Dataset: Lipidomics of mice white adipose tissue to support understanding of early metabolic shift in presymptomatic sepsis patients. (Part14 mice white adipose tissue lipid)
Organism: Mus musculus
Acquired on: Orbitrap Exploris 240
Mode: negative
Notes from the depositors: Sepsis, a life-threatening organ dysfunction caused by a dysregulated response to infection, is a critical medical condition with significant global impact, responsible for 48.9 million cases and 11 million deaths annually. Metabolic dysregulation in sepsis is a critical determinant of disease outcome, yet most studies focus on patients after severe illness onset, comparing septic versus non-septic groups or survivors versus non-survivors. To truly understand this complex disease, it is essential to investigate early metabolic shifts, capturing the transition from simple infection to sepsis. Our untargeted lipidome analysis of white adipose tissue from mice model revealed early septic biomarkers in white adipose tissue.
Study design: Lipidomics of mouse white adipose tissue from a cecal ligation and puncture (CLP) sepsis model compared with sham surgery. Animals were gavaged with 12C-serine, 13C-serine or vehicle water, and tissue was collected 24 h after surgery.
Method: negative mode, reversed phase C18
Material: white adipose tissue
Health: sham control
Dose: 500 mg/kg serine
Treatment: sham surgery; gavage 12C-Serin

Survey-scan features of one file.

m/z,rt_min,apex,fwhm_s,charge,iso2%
868.431,3.19,1.9e5,5,1,-
231.932,3.19,1.7e5,8,-,-
533.182,3.19,1.6e5,3,-,-
959.449,3.19,1.5e5,5,-,-
440.224,3.19,1.5e5,4,-,-
500.228,3.19,1.4e5,5,-,-
540.164,3.19,1.4e5,4,-,-
415.115,3.19,1.3e5,5,-,-
529.183,3.19,1.1e5,3,-,-
248.960,3.19,9.4e4,7,-,-
675.096,3.19,9.3e4,3,-,-
650.154,3.19,9.0e4,4,-,-
446.845,3.19,8.9e4,7,-,-
514.223,3.19,8.6e4,6,-,-
845.402,3.19,8.5e4,4,-,-
371.066,3.19,7.6e4,7,-,-
356.924,3.19,7.2e4,7,-,-
361.889,3.19,6.8e4,8,-,-
479.194,3.19,6.7e4,5,-,-
258.916,3.19,6.1e4,6,-,-
531.184,3.19,6.0e4,8,-,-
684.191,3.19,5.9e4,5,-,-
554.215,3.19,5.9e4,3,-,-
857.462,3.20,2.1e5,6,1,102
861.458,3.20,1.9e5,5,1,52
461.116,3.20,1.5e5,16,-,-
597.080,3.20,9.5e4,3,-,-
525.186,3.20,8.1e4,5,-,-
446.906,3.20,7.9e4,9,-,-
456.301,3.20,7.0e4,6,-,-
393.171,3.20,6.2e4,9,-,-
443.223,3.21,1.7e5,6,-,-
491.359,3.21,1.1e5,8,-,-
455.319,3.21,8.6e4,5,-,-
299.026,3.21,7.9e4,7,-,-
462.148,3.21,6.2e4,3,-,-
486.159,3.22,4.5e5,5,1,-
373.045,3.22,4.3e5,7,1,18
480.170,3.22,3.1e5,4,1,-
410.176,3.22,2.7e5,4,1,-
452.119,3.22,2.1e5,3,-,-
505.172,3.22,1.8e5,3,1,38
516.147,3.22,1.5e5,5,-,-
560.182,3.22,1.3e5,5,-,-
454.116,3.22,1.2e5,4,-,-
502.102,3.22,9.0e4,3,-,-
541.147,3.23,1.4e5,4,-,-
400.147,3.23,8.7e4,6,-,-
593.123,3.25,1.4e5,5,-,-
545.272,3.25,1.2e5,3,-,-
544.143,3.25,6.9e4,5,-,-
517.277,3.25,6.5e4,3,-,-
252.927,3.25,6.3e4,31,-,-
665.137,3.26,4.0e5,3,1,-
674.128,3.26,3.3e5,3,1,40
657.137,3.26,3.0e5,3,-,-
658.138,3.26,2.1e5,3,-,-
686.057,3.26,1.8e5,3,-,-
659.137,3.26,1.8e5,3,-,-
567.088,3.26,1.4e5,5,-,-
463.095,3.26,1.3e5,3,-,-
346.018,3.26,1.0e5,31,-,-
543.145,3.26,9.0e4,7,-,-
568.089,3.26,8.3e4,3,-,-
729.121,3.26,7.4e4,3,-,-
681.096,3.27,4.3e5,3,1,25
731.039,3.27,1.3e5,3,1,-
473.851,3.27,6.9e4,4,-,-
219.863,3.27,6.2e4,30,-,-
598.130,3.28,2.9e5,3,1,22
449.079,3.28,2.6e5,4,-,-
720.010,3.28,2.4e5,3,1,75
693.035,3.28,2.1e5,4,1,71
748.046,3.28,2.0e5,5,1,37
906.277,3.28,1.8e5,3,1,67
730.040,3.28,1.5e5,3,-,-
608.137,3.28,1.4e5,3,1,-
1125.188,3.28,1.3e5,3,-,-
623.108,3.28,1.1e5,3,-,-
1124.189,3.28,9.5e4,3,-,-
697.046,3.28,9.3e4,4,-,-
685.002,3.28,8.7e4,3,-,-
491.090,3.28,8.4e4,3,-,-
557.816,3.28,8.0e4,7,-,-
668.033,3.29,3.4e5,4,1,-
607.137,3.29,1.9e5,3,-,-
678.061,3.29,1.8e5,4,1,-
627.268,3.29,1.7e5,4,1,75
658.004,3.29,1.3e5,3,-,-
694.110,3.29,1.2e5,4,-,-
683.006,3.29,9.7e4,3,-,-
625.030,3.29,8.3e4,3,-,-
880.263,3.29,7.9e4,3,-,-
881.265,3.29,7.6e4,3,-,-
772.086,3.29,6.7e4,3,-,-
493.111,3.29,6.4e4,11,-,-
918.316,3.29,5.9e4,4,-,-
734.018,3.30,2.3e5,4,-,-
916.307,3.30,8.4e4,3,-,-
756.075,3.30,6.8e4,7,-,-
848.059,3.30,6.4e4,4,1,89
736.017,3.31,2.9e5,3,1,48
744.047,3.31,2.9e5,7,1,78
735.018,3.31,1.9e5,3,-,-
754.076,3.31,1.1e5,9,-,-
493.242,3.32,3.0e5,32,1,-
299.002,3.32,2.1e5,32,-,-
221.889,3.33,1.6e5,31,-,-
512.166,3.33,1.5e5,32,-,-
271.921,3.33,9.6e4,31,-,-
215.868,3.34,4.5e5,32,-,-
217.866,3.34,2.7e5,31,-,-
229.920,3.34,2.3e5,31,-,-
261.892,3.34,2.0e5,30,-,-
231.917,3.34,1.7e5,31,-,-
257.819,3.34,1.7e5,30,-,-
219.892,3.34,1.6e5,31,-,-
255.822,3.34,1.6e5,30,-,-
732.066,3.34,1.1e5,3,1,-
210.950,3.36,4.6e5,31,-,-
717.104,3.36,2.7e5,3,1,43
502.138,3.36,2.2e5,31,1,66
731.066,3.36,1.5e5,3,-,-
468.106,3.36,1.3e5,4,1,90
582.141,3.36,1.2e5,4,-,-
641.107,3.36,8.6e4,3,1,-
231.871,3.36,6.7e4,30,-,-
259.816,3.36,6.4e4,31,-,-
671.099,3.37,1.8e5,3,1,50
785.092,3.37,1.4e5,3,1,-
223.840,3.37,8.4e4,30,-,-
252.997,3.37,7.7e4,30,-,-
789.065,3.37,5.8e4,3,-,-
263.889,3.38,1.4e5,30,-,-
805.993,3.38,1.1e5,3,1,76
795.963,3.38,9.5e4,3,1,107
494.106,3.39,1.4e5,31,1,-
273.827,3.43,6.6e4,27,-,-
621.111,3.44,2.3e5,4,1,33
630.007,3.44,1.7e5,4,1,89
221.025,3.46,4.7e5,32,-,-
454.134,3.46,4.5e5,4,-,-
352.853,3.46,4.4e5,3,-,-
754.075,3.46,4.4e5,3,1,-
239.949,3.46,3.6e5,5,-,-
225.897,3.46,3.4e5,31,-,-
484.162,3.46,3.1e5,3,-,-
456.131,3.46,3.0e5,4,-,-
341.049,3.46,2.7e5,30,-,-
640.036,3.46,2.5e5,4,1,62
231.932,3.46,2.4e5,3,-,-
492.109,3.46,2.2e5,15,-,-
207.976,3.46,1.8e5,5,-,-
313.968,3.46,1.5e5,30,-,-
241.946,3.46,1.1e5,5,-,-
227.894,3.46,9.6e4,31,-,-
274.960,3.46,8.9e4,2,-,-
307.936,3.46,8.8e4,3,-,-
283.856,3.46,7.5e4,29,-,-
293.179,3.46,7.1e4,5,-,-
293.884,3.46,7.0e4,6,-,-
323.997,3.46,6.8e4,5,-,-
315.965,3.46,6.2e4,9,-,-
466.160,3.46,6.1e4,5,-,-
514.164,3.46,5.8e4,29,-,-
734.019,3.47,3.2e5,4,1,-
593.122,3.47,1.1e5,5,1,-
204.974,3.47,1.0e5,29,-,-
420.841,3.47,8.3e4,32,-,-
771.109,3.47,7.7e4,4,-,-
430.860,3.47,6.6e4,5,-,-
816.012,3.47,6.5e4,3,-,-
339.916,3.47,6.1e4,20,-,-
984.291,3.47,5.8e4,4,-,-
647.109,3.48,4.9e5,3,1,68
613.131,3.48,4.1e5,3,1,16
674.128,3.48,4.0e5,4,1,48
567.088,3.48,2.4e5,4,1,25
657.137,3.48,2.2e5,3,1,38
203.087,3.48,1.9e5,4,-,-
769.032,3.48,1.5e5,3,1,50
759.005,3.48,1.3e5,3,1,77
824.042,3.48,1.3e5,4,1,-
814.014,3.48,9.8e4,3,-,-
203.074,3.48,7.6e4,4,-,-
275.824,3.48,6.6e4,27,-,-
699.106,3.48,6.6e4,5,1,-
218.817,3.48,6.4e4,28,-,-
486.881,3.48,6.1e4,9,-,-
956.263,3.49,1.1e5,4,1,62
770.106,3.49,8.2e4,3,-,-
798.007,3.49,6.4e4,3,-,-
230.766,3.50,6.5e4,31,-,-
220.845,3.51,5.9e4,29,-,-
430.090,3.53,1.2e5,4,-,-
432.087,3.53,1.0e5,4,-,-
299.866,3.53,7.8e4,27,-,-
759.987,3.54,1.9e5,3,1,89
741.063,3.54,1.5e5,3,1,55
671.099,3.54,1.5e5,4,1,53
